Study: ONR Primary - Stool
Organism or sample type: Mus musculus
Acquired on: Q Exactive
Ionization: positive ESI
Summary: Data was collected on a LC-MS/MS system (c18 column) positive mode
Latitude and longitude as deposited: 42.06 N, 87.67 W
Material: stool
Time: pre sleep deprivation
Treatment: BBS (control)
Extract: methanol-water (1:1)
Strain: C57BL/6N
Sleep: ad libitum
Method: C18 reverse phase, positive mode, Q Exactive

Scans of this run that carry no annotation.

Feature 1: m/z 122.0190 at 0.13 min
60.9867 4
62.9292 1
78.9972 6
80.9450 1
84.9597 15
95.0492 1
97.0075 27
99.0033 6
102.9701 3
104.0084 3
116.9659 2
120.0232 1
122.0190 100

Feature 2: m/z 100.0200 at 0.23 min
58.9981 73
77.0084 50
82.0138 100
83.0143 5
95.0188 8

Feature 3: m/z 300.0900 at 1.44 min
70.0654 13
84.0805 9
99.1078 6
133.0315 13
145.1853 6
160.8050 6
172.0985 6
180.9215 6
233.9079 7
300.0945 100

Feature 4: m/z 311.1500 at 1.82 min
70.0653 55
84.0808 100
87.9591 44
91.1246 44
130.0866 46
266.1847 79
293.1346 76

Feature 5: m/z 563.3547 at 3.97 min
84.0809 27
86.0968 10
110.0709 11
120.0808 7
130.8539 7
156.0770 7
159.1156 8
374.0846 7
460.3497 7
525.5645 8
545.3397 8
563.3613 100

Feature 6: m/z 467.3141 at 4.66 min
81.0699 63
95.0852 100
105.0696 64
107.0852 90
109.1012 64
110.0712 86
119.0853 86
121.1011 76
133.1010 74
145.1014 72
159.1168 78
173.1323 76
189.1633 80
467.3209 92

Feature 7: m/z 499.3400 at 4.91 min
69.0701 59
70.0657 49
81.0702 82
95.0854 97
107.0858 100
109.1011 63
121.1013 68
135.1167 57
147.1161 61
159.1173 67
173.1324 71
234.0085 48
322.1833 55
481.2895 57

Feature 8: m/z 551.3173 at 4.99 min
69.0701 9
84.0809 10
93.0698 9
97.1015 7
104.1071 7
161.1328 7
210.1852 7
339.7128 8
396.2421 8
403.3636 9
497.1460 7
514.3069 7
533.2988 14
551.3173 100

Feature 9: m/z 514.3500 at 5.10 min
56.9577 2
67.0546 2
81.0698 3
84.0808 2
107.0855 2
109.1011 3
135.1172 2
198.2057 2
263.2108 2
311.8765 2
324.1563 2
380.1898 2
496.3139 3
514.3539 100

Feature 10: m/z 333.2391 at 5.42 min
79.0545 6
81.0697 6
86.0963 6
95.0854 6
107.0850 7
119.0853 5
121.1010 6
131.0859 4
147.1171 5
185.0962 4
333.2401 100

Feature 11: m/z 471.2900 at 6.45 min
69.0702 7
81.0701 7
85.0286 6
95.0857 7
107.0859 8
119.0856 12
121.1012 11
133.1014 7
149.0956 10
149.1324 9
159.1165 10
329.7406 6
392.2324 7
471.2904 100

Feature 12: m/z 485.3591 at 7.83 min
168.0180 3
328.3952 3
349.2140 11
485.3600 100

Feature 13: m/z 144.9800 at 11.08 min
62.9294 18
103.9553 10
121.9659 100

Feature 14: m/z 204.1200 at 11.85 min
72.9371 8
112.9665 14
113.9635 100
122.0711 6
131.9740 42
154.9899 9
163.0980 5

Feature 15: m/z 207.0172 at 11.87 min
115.9639 100
116.9722 5
133.9745 29
156.9903 4
165.9906 6
184.0015 10

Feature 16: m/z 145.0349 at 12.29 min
62.9294 8
84.9597 22
97.0074 8
121.9659 34
122.0190 100
